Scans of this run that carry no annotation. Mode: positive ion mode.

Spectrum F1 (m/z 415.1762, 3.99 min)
{"data": [[415.173, 100], [236.973, 7], [178.074, 8], [159.081, 7], [158.081, 6], [135.081, 11], [123.080, 7], [119.085, 31], [107.086, 10], [91.055, 7]]}

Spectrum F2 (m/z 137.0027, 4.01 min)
{"data": [[117.060, 11], [104.014, 54], [97.004, 13], [95.998, 100], [95.008, 64], [86.991, 91], [86.897, 10], [86.003, 35], [77.988, 23], [76.997, 11]]}

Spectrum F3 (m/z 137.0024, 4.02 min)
{"data": [[116.005, 9], [104.015, 40], [97.006, 5], [95.999, 78], [95.009, 100], [87.998, 4], [86.992, 52], [86.003, 32], [77.986, 10], [73.987, 6]]}

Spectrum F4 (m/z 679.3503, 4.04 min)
{"data": [[527.310, 5], [405.267, 6], [387.253, 7], [303.232, 5], [261.224, 6], [258.085, 16], [257.082, 100], [255.066, 9], [147.045, 11], [137.024, 41]]}

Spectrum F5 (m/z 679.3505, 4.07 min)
{"data": [[527.297, 11], [405.261, 9], [387.253, 11], [352.161, 9], [351.156, 39], [258.083, 13], [257.082, 100], [255.067, 11], [147.044, 11], [137.025, 42]]}

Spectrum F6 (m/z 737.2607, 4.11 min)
{"data": [[601.248, 28], [569.222, 11], [546.191, 9], [545.184, 51], [532.173, 6], [490.115, 6], [489.116, 21], [459.075, 7], [138.028, 10], [137.024, 100]]}

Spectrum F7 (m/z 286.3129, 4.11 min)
{"data": [[286.311, 100], [245.967, 7], [227.067, 19], [224.077, 7], [214.098, 8], [196.131, 7], [185.058, 9], [141.994, 15], [137.132, 6], [105.070, 8]]}

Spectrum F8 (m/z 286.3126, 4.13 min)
{"data": [[286.311, 100], [231.086, 12], [226.021, 11], [172.066, 16], [142.075, 17], [71.083, 16]]}

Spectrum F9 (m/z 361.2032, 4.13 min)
{"data": [[285.185, 100], [261.155, 24], [253.162, 56], [243.137, 39], [228.110, 52], [211.113, 43], [186.102, 26], [183.117, 22], [169.104, 23], [154.079, 43]]}

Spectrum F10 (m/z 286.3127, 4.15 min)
{"data": [[286.312, 100], [171.811, 11], [121.100, 9], [71.084, 10]]}

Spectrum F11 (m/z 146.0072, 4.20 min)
{"data": [[137.928, 16], [116.006, 20], [97.004, 16], [96.000, 75], [95.010, 100], [87.123, 29], [86.992, 31], [86.001, 20], [76.997, 42], [71.930, 16]]}

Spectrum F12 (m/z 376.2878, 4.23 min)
{"data": [[376.285, 26], [243.212, 27], [163.044, 24], [135.110, 17], [131.086, 21], [116.071, 100], [93.067, 23], [80.057, 17], [79.054, 29], [70.064, 73]]}

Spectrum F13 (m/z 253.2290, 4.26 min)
{"data": [[253.227, 100], [191.932, 2], [188.919, 2], [182.191, 4], [177.023, 2], [174.906, 2], [172.963, 2], [166.932, 1], [81.066, 2], [71.060, 14]]}

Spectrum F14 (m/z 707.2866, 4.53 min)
{"data": [[707.290, 56], [652.226, 35], [651.227, 100], [638.211, 36], [636.211, 13], [596.168, 25], [595.161, 68], [583.155, 10], [442.103, 9], [285.080, 12]]}

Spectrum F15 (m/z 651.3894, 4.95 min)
{"data": [[651.390, 100], [623.404, 14], [590.399, 7], [395.168, 5], [381.169, 27], [344.164, 6], [284.818, 6], [284.145, 9], [155.073, 6], [96.923, 5]]}

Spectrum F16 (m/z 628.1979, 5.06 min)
{"data": [[371.101, 42], [356.070, 22], [355.070, 80], [300.063, 25], [299.062, 74], [285.010, 45], [225.043, 100], [223.063, 47], [167.057, 23], [91.057, 29]]}

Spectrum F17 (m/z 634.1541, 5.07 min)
{"data": [[634.154, 100], [593.380, 2], [494.568, 4], [475.156, 2], [376.120, 2], [300.166, 2], [288.085, 2], [228.887, 2], [224.927, 2], [209.082, 2]]}

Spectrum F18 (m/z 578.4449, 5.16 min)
{"data": [[578.444, 64], [283.319, 24], [282.317, 100]]}

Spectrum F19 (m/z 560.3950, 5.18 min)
{"data": [[560.393, 100], [501.383, 3], [500.372, 6], [448.270, 5], [388.247, 4], [336.144, 4], [208.133, 4], [190.124, 7], [188.036, 4], [163.112, 4]]}

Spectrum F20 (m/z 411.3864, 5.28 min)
{"data": [[370.880, 10], [255.143, 12], [170.955, 10], [161.132, 9], [110.106, 23], [109.102, 100], [108.054, 11], [105.070, 13], [95.018, 15], [81.067, 12]]}

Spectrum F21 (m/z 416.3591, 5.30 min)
{"data": [[339.341, 12], [338.342, 61], [304.303, 7], [303.305, 11], [149.136, 8], [135.114, 9], [114.091, 8], [95.084, 9], [83.085, 11], [79.019, 100]]}

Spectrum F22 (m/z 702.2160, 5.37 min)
{"data": [[429.090, 49], [371.101, 61], [359.029, 36], [355.069, 98], [299.063, 100], [285.010, 58], [225.043, 88], [223.065, 52], [167.056, 35], [73.045, 34]]}

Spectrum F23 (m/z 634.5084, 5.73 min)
{"data": [[634.508, 33], [354.372, 10], [339.381, 18], [338.379, 100]]}

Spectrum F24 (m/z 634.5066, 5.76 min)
{"data": [[634.515, 34], [354.375, 10], [339.382, 19], [338.379, 100]]}

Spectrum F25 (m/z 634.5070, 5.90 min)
{"data": [[634.507, 79], [339.382, 16], [338.379, 100]]}

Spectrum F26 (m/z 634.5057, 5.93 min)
{"data": [[634.508, 46], [339.384, 13], [338.380, 100]]}

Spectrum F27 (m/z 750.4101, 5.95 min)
{"data": [[712.385, 4], [711.385, 30], [710.387, 38], [709.384, 100], [695.357, 6], [694.360, 7], [693.354, 15], [331.144, 5]]}

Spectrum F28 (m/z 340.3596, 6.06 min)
{"data": [[340.359, 100], [322.346, 3], [289.963, 3], [270.056, 3], [213.021, 5], [178.984, 4], [118.971, 5], [96.083, 11], [95.085, 7], [95.047, 5]]}

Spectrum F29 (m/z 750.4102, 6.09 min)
{"data": [[712.381, 5], [711.385, 29], [710.388, 38], [709.385, 100], [695.351, 7], [694.353, 6], [693.352, 16], [333.068, 5]]}

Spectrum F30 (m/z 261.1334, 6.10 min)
{"data": [[261.135, 100], [251.914, 7], [246.908, 10], [194.011, 15], [190.986, 7], [184.951, 7], [172.965, 10], [170.991, 18], [164.937, 7], [114.967, 7]]}

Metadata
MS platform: Maxis II HD Bruker q-TOF
Study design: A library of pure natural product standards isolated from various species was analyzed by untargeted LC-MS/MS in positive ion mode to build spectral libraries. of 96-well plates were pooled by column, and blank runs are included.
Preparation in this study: Pooled natural product standards from 96-well plates; single LC method for both polarities; Maxis II HD Bruker q-TOF, positive ESI, data-dependent MS/MS.
This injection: run type: standard
Dataset: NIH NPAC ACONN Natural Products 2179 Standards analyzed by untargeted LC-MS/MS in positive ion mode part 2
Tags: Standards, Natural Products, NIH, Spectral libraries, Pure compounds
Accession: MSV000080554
